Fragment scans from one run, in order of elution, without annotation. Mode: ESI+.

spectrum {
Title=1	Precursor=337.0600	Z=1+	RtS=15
m/z          相対強度
=========================
80.948       51
82.945       43
90.977       16
96.922       100
98.919       9
104.107      8
132.003      14
135.003      9
138.053      7
140.068      13
150.977      5
160.035      5
162.050      8
164.029      6
164.930      9
175.045      7
176.066      11
178.009      6
203.077      13
204.024      26
217.056      7
221.018      12
233.050      6
234.981      6
247.066      6
279.055      16
280.091      13
337.061      99
}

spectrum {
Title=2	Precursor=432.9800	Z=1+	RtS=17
m/z          相対強度
=========================
80.948       16
82.945       6
112.896      7
135.003      5
337.061      10
359.043      6
396.999      100
398.002      12
398.999      7
}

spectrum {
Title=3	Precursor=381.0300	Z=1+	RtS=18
m/z          相対強度
=========================
62.982       12
80.948       20
82.945       16
96.922       6
112.896      4
132.003      4
135.003      17
150.977      5
162.050      22
164.930      24
171.996      4
191.040      8
199.991      53
203.053      92
207.014      6
213.000      7
255.032      18
269.048      5
323.020      14
324.102      6
337.035      11
353.031      4
381.025      100
}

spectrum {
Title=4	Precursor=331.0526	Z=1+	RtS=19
m/z          相対強度
=========================
56.965       5
80.949       2
82.945       2
96.923       1
125.109      2
149.069      2
151.050      2
164.025      2
164.931      5
170.945      1
181.065      2
199.076      4
200.026      1
201.059      1
203.056      2
211.069      6
211.109      2
217.089      2
225.054      11
226.061      1
243.065      11
261.076      3
269.044      6
287.054      17
287.125      2
288.057      2
305.065      5
331.053      100
}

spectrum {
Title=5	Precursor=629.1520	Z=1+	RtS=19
m/z          相対強度
=========================
204.024      6
315.079      15
337.061      100
338.064      13
}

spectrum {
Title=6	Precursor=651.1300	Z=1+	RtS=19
m/z          相対強度
=========================
269.048      8
315.079      100
316.082      14
359.043      52
360.047      6
}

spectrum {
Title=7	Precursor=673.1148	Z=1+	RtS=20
m/z          相対強度
=========================
199.991      8
204.024      9
279.055      5
315.079      55
316.082      7
337.061      100
338.065      14
381.025      45
382.029      5
673.115      5
}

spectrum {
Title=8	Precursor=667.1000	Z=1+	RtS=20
m/z          相対強度
=========================
315.079      47
316.083      6
331.053      17
375.015      100
376.018      12
377.016      6
}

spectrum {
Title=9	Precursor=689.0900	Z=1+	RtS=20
m/z          相対強度
=========================
315.079      88
316.082      9
316.142      4
331.051      7
337.062      10
353.035      100
354.039      12
355.043      5
396.998      37
}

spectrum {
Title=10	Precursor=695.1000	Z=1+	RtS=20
m/z          相対強度
=========================
176.068      12
199.993      7
204.027      9
269.047      21
287.060      5
315.080      60
316.088      8
316.139      6
337.061      49
338.069      7
353.031      19
359.044      100
360.046      15
403.007      53
404.016      8
695.104      8
}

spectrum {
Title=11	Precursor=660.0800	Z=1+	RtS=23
m/z          相対強度
=========================
258.134      4
276.143      15
315.079      100
316.082      15
316.142      5
369.002      8
}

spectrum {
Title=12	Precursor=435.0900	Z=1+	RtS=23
m/z          相対強度
=========================
176.066      24
196.097      7
204.027      7
218.077      5
225.054      15
230.073      6
243.065      24
248.081      21
269.048      11
272.084      7
287.054      47
305.065      17
315.079      31
316.136      17
331.044      100
332.053      12
337.061      68
338.071      10
338.124      11
}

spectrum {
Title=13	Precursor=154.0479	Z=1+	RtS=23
m/z          相対強度
=========================
72.937       6
83.049       4
95.060       7
110.071      100
113.964      12
131.011      4
131.974      6
154.050      62
}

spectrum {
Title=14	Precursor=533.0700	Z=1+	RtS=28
m/z          相対強度
=========================
210.053      7
222.047      5
236.972      5
239.012      13
240.057      5
251.983      6
264.988      33
280.015      6
324.001      100
325.009      17
353.034      5
367.991      33
369.002      6
369.121      16
405.019      4
}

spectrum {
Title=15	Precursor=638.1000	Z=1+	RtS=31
m/z          相対強度
=========================
132.066      26
160.060      100
293.097      64
}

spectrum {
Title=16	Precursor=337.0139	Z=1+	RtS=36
m/z          相対強度
=========================
67.958       5
70.066       7
72.081       4
116.967      7
132.004      5
139.984      5
141.999      29
156.015      6
195.026      12
197.077      70
203.079      5
204.027      18
215.087      99
216.090      17
249.037      9
267.045      100
268.051      18
269.045      8
279.061      7
285.059      23
293.028      20
311.034      49
312.046      6
315.887      8
317.061      5
}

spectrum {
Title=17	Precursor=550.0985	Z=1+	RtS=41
m/z          相対強度
=========================
112.101      6
146.060      15
188.071      100
189.074      13
205.097      32
206.103      5
302.018      9
346.009      8
}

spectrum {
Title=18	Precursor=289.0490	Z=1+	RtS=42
m/z          相対強度
=========================
56.966       7
174.025      5
192.033      12
215.053      6
217.064      17
235.079      10
249.063      5
261.028      4
261.054      100
262.058      13
279.064      35
280.071      5
}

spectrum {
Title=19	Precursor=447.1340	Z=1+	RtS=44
m/z          相対強度
=========================
90.045       5
188.072      9
215.052      6
217.068      11
234.805      5
235.078      6
261.054      100
262.060      17
279.069      32
447.139      10
}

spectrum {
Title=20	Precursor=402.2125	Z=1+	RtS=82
m/z          相対強度
=========================
123.118      26
141.965      4
145.051      17
202.107      100
203.113      8
224.032      6
282.962      5
283.279      5
381.456      4
402.210      40
}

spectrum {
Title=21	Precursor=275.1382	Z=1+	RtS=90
m/z          相対強度
=========================
121.146      5
132.082      21
144.081      100
145.086      7
146.062      26
188.071      49
211.930      19
217.097      42
218.104      6
229.938      5
232.929      7
234.952      68
237.900      6
}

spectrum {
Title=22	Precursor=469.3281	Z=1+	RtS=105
m/z          相対強度
=========================
54.071       5
75.087       4
100.076      5
102.091      55
103.024      5
110.022      5
168.138      100
169.143      11
373.010      5
469.331      33
}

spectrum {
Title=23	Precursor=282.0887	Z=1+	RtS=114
m/z          相対強度
=========================
92.049       12
108.044      29
109.048      8
122.071      4
124.087      66
125.091      17
157.015      5
158.007      46
159.010      9
204.044      7
205.047      11
206.039      100
207.043      22
213.113      8
214.117      4
282.089      41
}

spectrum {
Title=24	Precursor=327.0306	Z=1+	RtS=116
m/z          相対強度
=========================
163.007      5
181.020      33
190.820      4
199.028      96
200.033      5
217.042      15
224.024      5
244.982      19
262.989      100
263.904      33
263.996      14
280.999      91
282.006      6
283.001      5
286.009      20
286.924      5
304.020      16
305.014      4
}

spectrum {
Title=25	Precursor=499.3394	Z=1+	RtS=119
m/z          相対強度
=========================
102.091      100
168.046      5
198.149      58
199.154      7
265.162      5
413.327      5
499.334      36
}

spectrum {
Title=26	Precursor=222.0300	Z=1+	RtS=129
m/z          相対強度
=========================
113.965      13
119.050      5
131.975      6
132.959      4
137.966      5
141.960      12
152.028      4
153.961      5
155.977      35
156.984      6
159.971      16
174.986      6
176.980      83
177.956      23
180.021      55
181.027      4
182.020      12
194.993      11
199.997      100
200.972      33
}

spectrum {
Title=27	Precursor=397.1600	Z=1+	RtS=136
m/z          相対強度
=========================
71.086       1
129.055      1
211.247      1
361.189      3
397.160      100
}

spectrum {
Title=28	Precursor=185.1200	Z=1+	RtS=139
m/z          相対強度
=========================
55.935       19
84.960       100
85.028       5
88.022       9
90.948       11
102.970      23
105.935      15
113.964      5
114.956      5
116.972      8
117.980      11
118.943      5
120.981      12
123.945      22
126.055      5
128.951      17
135.009      6
135.947      10
136.953      5
143.997      20
146.961      13
153.956      8
161.969      5
162.009      20
163.005      10
163.940      33
175.034      7
181.951      24
}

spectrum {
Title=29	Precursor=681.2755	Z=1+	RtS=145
m/z          相対強度
=========================
64.048       5
79.006       4
102.055      7
152.070      100
184.075      5
224.107      34
225.105      8
247.283      5
266.122      5
267.113      36
284.132      22
285.122      85
286.132      28
301.155      9
343.054      6
411.162      23
424.433      6
425.387      5
429.166      88
430.177      24
629.070      5
643.902      5
}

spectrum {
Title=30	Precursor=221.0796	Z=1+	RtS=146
m/z          相対強度
=========================
56.965       5
67.912       4
90.977       47
105.856      6
119.050      6
143.019      9
152.024      6
157.035      22
158.817      5
166.040      19
174.985      47
176.981      82
179.071      41
194.993      6
198.004      24
200.000      100
221.082      25
}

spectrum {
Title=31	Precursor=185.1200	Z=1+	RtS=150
m/z          相対強度
=========================
55.935       23
84.960       100
85.028       4
88.021       9
90.948       11
102.970      24
105.935      16
113.964      5
114.956      5
115.964      5
116.972      7
117.980      12
120.981      11
123.945      19
125.986      6
128.951      17
134.014      5
135.008      6
135.946      10
136.953      6
143.997      19
146.962      12
153.956      6
162.007      18
163.004      9
163.940      30
175.031      7
181.951      22
}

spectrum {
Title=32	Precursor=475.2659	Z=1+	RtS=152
m/z          相対強度
=========================
102.091      100
103.095      4
116.107      4
123.118      17
475.267      23
}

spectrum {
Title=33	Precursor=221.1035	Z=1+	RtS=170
m/z          相対強度
=========================
90.977       39
149.061      4
174.973      6
174.988      31
175.029      5
176.981      97
181.988      6
194.994      17
198.003      14
199.997      100
}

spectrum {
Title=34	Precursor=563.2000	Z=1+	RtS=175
m/z          相対強度
=========================
89.060       31
133.087      8
169.085      6
389.240      12
397.027      8
563.199      100
}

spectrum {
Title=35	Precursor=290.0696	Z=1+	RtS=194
m/z          相対強度
=========================
56.966       9
81.070       4
201.058      20
249.046      4
252.032      5
267.053      100
268.059      10
271.209      4
285.064      73
286.070      4
}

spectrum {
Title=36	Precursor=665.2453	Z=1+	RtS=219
m/z          相対強度
=========================
101.024      10
146.062      7
160.078      7
162.056      10
187.089      8
188.071      100
189.077      12
205.100      7
232.087      10
233.092      40
269.091      17
291.102      9
297.091      7
315.063      4
315.101      68
315.138      84
316.105      9
316.141      21
333.107      20
443.153      9
}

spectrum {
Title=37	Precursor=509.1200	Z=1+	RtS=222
m/z          相対強度
=========================
93.071       6
115.010      6
117.961      6
121.103      38
190.955      7
199.115      25
203.114      5
214.173      7
242.204      6
252.191      9
255.177      10
270.197      100
271.205      31
313.909      5
330.133      5
347.133      5
444.152      9
445.146      8
}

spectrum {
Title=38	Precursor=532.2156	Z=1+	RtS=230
m/z          相対強度
=========================
89.060       13
133.087      7
136.923      5
154.932      20
172.943      90
190.953      100
195.959      95
213.969      78
347.195      10
365.202      6
427.146      33
428.159      8
445.157      82
446.162      22
486.183      23
487.196      9
}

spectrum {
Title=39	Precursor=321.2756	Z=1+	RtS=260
m/z          相対強度
=========================
81.070       5
209.151      100
210.157      5
231.975      4
252.875      5
286.926      5
321.276      78
}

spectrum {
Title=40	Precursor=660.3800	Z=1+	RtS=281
m/z          相対強度
=========================
68.015       5
86.097       7
99.906       5
110.060      53
123.118      6
136.877      6
151.932      6
158.018      6
184.073      100
192.105      7
215.182      7
321.262      32
339.268      52
340.275      12
448.321      92
449.330      38
466.338      25
467.348      8
}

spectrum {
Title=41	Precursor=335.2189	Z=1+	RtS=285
m/z          相対強度
=========================
58.066       56
81.071       100
275.823      66
}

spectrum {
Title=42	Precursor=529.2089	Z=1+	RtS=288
m/z          相対強度
=========================
70.066       5
107.085      5
114.066      100
115.070      6
116.071      33
119.079      5
119.087      26
148.192      4
151.822      4
162.093      8
172.078      20
189.105      6
199.088      7
215.083      6
229.099      10
243.117      6
249.139      5
251.121      5
255.115      5
285.252      5
341.119      6
465.199      6
483.215      6
511.204      9
529.207      39
}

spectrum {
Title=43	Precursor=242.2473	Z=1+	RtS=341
m/z          相対強度
=========================
55.055       9
56.050       1
57.070       8
67.055       3
69.070       13
70.065       12
71.086       6
81.070       4
83.086       12
84.081       14
85.102       3
95.086       4
97.101       11
98.097       3
107.086      1
109.102      2
111.118      2
121.102      1
142.159      4
163.150      3
180.176      2
181.161      1
186.223      1
197.192      1
200.203      1
224.241      3
226.180      5
242.251      100
}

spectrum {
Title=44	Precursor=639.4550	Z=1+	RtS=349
m/z          相対強度
=========================
81.070       4
359.217      48
360.227      12
361.232      100
362.235      22
639.456      81
}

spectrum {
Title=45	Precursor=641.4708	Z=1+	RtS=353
m/z          相対強度
=========================
359.215      12
360.226      7
361.232      100
362.235      25
641.471      33
}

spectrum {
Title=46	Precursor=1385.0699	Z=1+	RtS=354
m/z          相対強度
=========================
86.096       49
146.982      100
184.073      59
625.529      11
}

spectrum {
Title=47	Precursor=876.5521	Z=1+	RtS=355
m/z          相対強度
=========================
81.071       4
86.096       34
125.001      5
146.982      51
184.073      100
185.080      4
}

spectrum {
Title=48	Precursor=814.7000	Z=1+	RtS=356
m/z          相対強度
=========================
86.096       13
125.000      5
184.073      100
185.077      10
}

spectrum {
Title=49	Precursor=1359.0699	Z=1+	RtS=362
m/z          相対強度
=========================
86.096       44
95.086       4
109.102      4
146.982      100
184.073      43
577.525      5
599.509      5
723.505      4
782.569      4
}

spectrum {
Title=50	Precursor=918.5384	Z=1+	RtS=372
m/z          相対強度
=========================
57.071       5
81.070       4
86.096       38
146.982      100
374.816      4
577.529      4
599.513      14
}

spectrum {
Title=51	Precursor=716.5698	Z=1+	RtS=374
m/z          相対強度
=========================
86.097       9
113.075      4
184.073      100
252.271      16
264.268      97
265.275      19
282.281      7
517.014      5
518.501      7
519.505      7
621.429      5
676.987      5
}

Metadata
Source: Homo sapiens
Instrument: Q Exactive
Preparation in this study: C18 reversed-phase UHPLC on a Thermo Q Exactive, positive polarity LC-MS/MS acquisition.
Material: blood plasma
Method: C18 RP-UHPLC, positive mode, Q Exactive
Title: ONR HumanStudy
